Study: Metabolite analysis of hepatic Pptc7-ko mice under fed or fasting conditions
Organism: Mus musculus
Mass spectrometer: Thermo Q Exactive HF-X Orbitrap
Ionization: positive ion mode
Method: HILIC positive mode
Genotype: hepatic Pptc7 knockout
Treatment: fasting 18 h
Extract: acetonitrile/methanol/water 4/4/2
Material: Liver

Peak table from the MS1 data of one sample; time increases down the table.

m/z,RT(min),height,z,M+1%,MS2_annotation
173.021,11.31,1.3e7,1,3,
140.011,11.31,5.3e6,-,-,
746.097,11.32,4.9e6,1,31,
288.144,11.32,4.8e6,1,16,
248.112,11.33,1.8e7,1,12,Malonylcarnitine; C10H17NO6 [M+H]+
332.170,11.34,2.7e7,1,18,
203.139,11.34,7.0e6,1,9,
104.071,11.35,2.1e7,1,4,
170.092,11.35,1.4e7,1,7,3-methylhistidine; C7H11N3O2 [M+H]+
136.062,11.35,7.4e6,1,7,
320.170,11.35,7.3e6,1,16,
86.060,11.35,5.4e6,1,5,
216.063,11.36,2.7e7,1,6,
132.102,11.36,2.6e7,1,7,C6H14NO2+
156.077,11.36,1.8e7,1,8,
334.185,11.39,5.1e7,1,17,
290.159,11.43,1.2e9,1,14,CAR 6:1;O2; C13H23NO6 [M+H]+
222.079,11.43,6.2e6,1,9,C8H16NO4S+
181.028,11.45,5.5e6,1,8,
508.002,11.45,5.0e6,1,15,
447.067,11.49,1.3e7,1,12,
324.059,11.49,9.7e6,1,10,
83.061,11.49,9.3e6,-,-,
306.154,11.49,6.6e6,1,13,
156.077,11.50,2.6e7,1,6,
136.062,11.50,8.3e6,1,5,C5H6N5+
170.092,11.50,6.8e6,1,9,3-methylhistidine; C7H11N3O2 [M+H]+
110.071,11.50,4.6e6,1,6,C5H8N3+
350.180,11.57,1.8e8,1,17,
276.144,11.58,3.8e8,1,13,
262.128,11.58,7.2e7,1,12,CAR 4:1;O2; C11H19NO6 [M+H]+
212.043,11.59,3.8e7,1,4,Phosphocreatine; C4H10N3O5P [M+H]+
324.058,11.59,9.1e6,1,9,
320.170,11.60,1.3e7,1,15,
118.086,11.60,1.1e7,1,7,
114.066,11.60,9.9e6,1,5,C4H8N3O+
727.122,11.60,6.3e6,1,26,
132.077,11.60,4.4e6,1,5,
364.065,11.61,9.3e7,1,11,
152.056,11.61,1.5e7,1,5,
386.046,11.61,7.9e6,1,10,
245.113,11.61,5.8e6,1,12,
277.139,11.63,1.4e7,1,11,
144.102,11.64,6.2e7,1,7,C7H14NO2+
306.154,11.65,2.0e8,1,14,
336.165,11.65,8.2e6,1,14,C14H26NO8+
190.143,11.65,4.7e6,1,11,C9H20NO3+
258.110,11.68,5.9e8,1,9,
280.092,11.68,2.2e7,1,9,C8H20NO6P [M+Na]+
336.087,11.69,1.7e7,1,9,
304.175,11.69,1.4e7,1,14,
261.144,11.77,2.7e8,1,12,
229.154,11.77,5.2e6,-,-,C11H21N2O3+
464.081,11.78,5.0e6,1,16,2-[[9-[(2S;3S;4R;5R)-3;4-dihydroxy-5-(phosphonooxymethyl)oxolan-2-yl]purin-6-yl]amino]butanedioic acid; C14H18N5O11P [M+H]+
489.114,11.81,2.4e7,1,16,Citicoline; C14H27N4O11P2 [M]+
156.077,11.83,2.1e7,1,7,C6H10N3O2+
669.078,11.83,6.5e6,1,30,
170.092,11.83,5.1e6,1,7,
613.159,11.84,8.7e7,1,26,
744.082,11.84,7.1e6,1,25,
635.140,11.84,5.2e6,1,25,
234.108,11.84,5.1e6,1,9,C8H16N3O5+
651.114,11.85,8.7e6,1,24,
311.102,11.92,5.0e6,1,9,
174.896,11.93,7.6e6,-,-,
296.065,11.98,5.1e6,1,7,
701.409,11.98,4.9e6,1,50,
94.930,12.01,1.2e7,-,-,
212.852,12.01,6.7e6,-,-,
139.914,12.01,4.8e6,-,-,
136.940,12.02,1.9e8,1,2,
234.917,12.02,1.0e8,1,4,
332.894,12.02,6.7e7,1,7,
176.875,12.02,2.2e7,1,1,
430.871,12.02,1.3e7,1,9,
528.848,12.02,1.1e7,1,11,
626.824,12.02,5.8e6,1,14,
79.990,12.03,2.7e7,1,2,
512.874,12.03,6.0e6,1,13,
414.897,12.04,8.7e6,1,9,
316.920,12.07,3.0e7,1,7,
214.084,12.08,5.3e6,1,10,C8H17KNO3+
218.943,12.09,3.7e7,1,4,
398.923,12.09,5.6e6,1,9,
300.946,12.09,2.0e7,1,6,
160.901,12.10,8.1e6,1,1,
382.949,12.10,5.4e6,1,10,
120.966,12.12,1.8e7,1,2,
284.972,12.16,4.0e7,1,6,
202.969,12.16,3.3e7,1,5,
144.927,12.16,8.3e6,1,1,
448.978,12.16,7.6e6,1,11,
268.998,12.20,7.7e7,1,6,
186.995,12.20,7.6e7,1,4,
146.019,12.20,3.9e7,1,4,
351.001,12.20,1.8e7,1,10,
105.043,12.20,1.5e7,1,5,
433.004,12.20,1.3e7,1,12,
366.975,12.20,1.2e7,-,-,
515.007,12.20,7.6e6,1,13,
226.987,12.20,5.2e6,1,4,
104.993,12.21,7.6e7,1,2,
128.953,12.21,1.1e7,1,1,
292.959,12.21,4.8e6,1,5,
146.117,12.35,1.0e7,1,8,C7H16NO2+
84.912,12.47,6.8e6,-,-,
255.100,12.49,5.2e6,1,8,C8H19N2O5S+
160.133,12.57,1.1e9,1,9,C8H18NO2+
161.130,12.57,5.0e6,1,4,
314.074,12.65,7.7e6,1,9,
104.107,12.69,4.8e6,-,-,C5H14NO [M]+
142.026,12.90,3.2e7,1,0,
164.008,12.90,4.8e6,1,2,C2H8NO4P [M+Na]+
112.087,13.06,5.4e6,1,6,C5H9N3 [M+H]+
156.077,13.59,8.3e6,-,-,C6H9N3O2 [M+H]+
184.073,14.29,7.1e7,1,6,
206.055,14.29,1.4e7,1,5,
399.144,14.59,1.1e7,1,17,S-adenosyl-L-methionine; C15H22N6O5S [M+H]+
203.150,15.78,1.8e7,1,9,C8H18N4O2 [M+H]+
203.150,16.20,3.4e7,1,9,C8H19N4O2+
191.139,17.11,1.9e7,1,9,
84.081,17.30,1.2e7,1,6,
147.113,17.31,6.8e7,1,7,
130.086,17.31,2.2e7,1,7,
133.097,17.32,3.6e7,1,6,
116.071,17.32,2.5e7,1,5,C5H9NO2 [M+H]+
115.087,17.33,6.2e6,1,5,C5H11N2O+
161.128,18.09,2.5e7,1,8,N-Methyllysine; C7H16N2O2 [M+H]+
246.181,18.67,5.5e7,1,12,C11H24N3O3+
138.058,20.37,6.5e6,-,-,
189.159,20.55,1.4e7,1,10,C9H21N2O2+
74.097,20.76,5.1e6,-,-,
304.299,21.20,1.7e7,1,23,C21H38N+
685.434,21.21,6.9e6,1,47,
708.510,21.21,6.1e6,1,51,
664.456,21.25,9.7e6,1,25,
663.453,21.29,2.2e7,-,-,Tris(2;4-di-tert-butylphenyl)phosphate; C42H63O4P [M+H]+
304.299,21.98,1.6e7,1,22,C21H38N+
663.453,21.99,3.5e7,1,46,Tris(2;4-di-tert-butylphenyl)phosphate; C42H63O4P [M+H]+
105.043,22.17,2.7e7,1,5,
685.434,22.20,8.9e6,1,46,
79.990,22.38,5.6e6,-,-,
114.066,22.46,1.7e7,1,4,
136.062,22.65,7.8e6,1,6,C5H6N5+
104.993,22.86,6.0e6,-,-,
148.993,22.86,4.8e6,-,-,
107.967,22.86,4.6e6,-,-,
146.019,22.86,4.5e6,-,-,
85.077,23.01,4.3e7,-,-,
110.071,23.01,7.7e6,-,-,
101.071,23.01,5.5e6,-,-,
140.082,23.02,1.1e7,1,7,C6H10N3O+
83.061,23.03,3.3e7,1,5,
176.105,23.03,3.9e7,1,10,
125.071,23.03,8.6e6,1,6,C6H9N2O+
202.108,23.03,7.1e6,1,12,C10H12N5+
125.082,23.03,6.8e6,1,6,
153.089,23.03,5.4e6,1,7,
112.063,23.03,4.7e6,-,-,
98.072,23.05,1.5e8,1,4,
81.045,23.05,8.3e7,1,5,
99.056,23.05,2.4e7,1,5,
113.071,23.05,2.1e7,1,5,
95.061,23.05,6.6e6,1,7,
96.069,23.05,6.4e6,1,5,
84.056,23.07,4.5e6,1,3,
167.092,23.13,1.7e7,1,8,C7H11N4O+
124.051,23.13,4.9e6,1,6,
124.087,23.21,6.1e8,-,-,
163.097,23.24,1.6e7,-,-,C8H11N4+
149.094,23.26,5.2e6,-,-,
124.087,23.27,6.4e8,-,-,
135.079,23.29,2.9e7,1,7,
107.061,23.29,2.5e7,1,7,
67.030,23.29,1.2e7,1,5,
166.108,23.29,1.1e7,1,9,C7H12N5+
84.045,23.29,5.1e6,-,-,
179.092,23.30,1.8e7,1,8,C8H11N4O+
124.087,23.32,7.5e8,-,-,
125.084,23.32,8.0e6,1,8,
98.048,23.33,4.9e6,1,5,
140.058,23.36,5.2e6,-,-,
84.045,23.37,4.7e6,-,-,
99.056,23.38,5.3e6,-,-,C4H7N2O+
98.048,23.38,5.0e6,-,-,
98.048,23.50,4.4e6,-,-,
125.084,23.54,5.2e6,-,-,
67.030,23.67,6.8e6,-,-,
125.084,24.02,4.9e6,-,-,
98.072,24.11,6.9e6,1,4,C4H8N3+
67.030,24.17,8.4e6,-,-,
83.056,24.58,5.1e6,-,-,
98.072,24.70,4.9e6,-,-,
83.061,24.76,4.4e6,-,-,
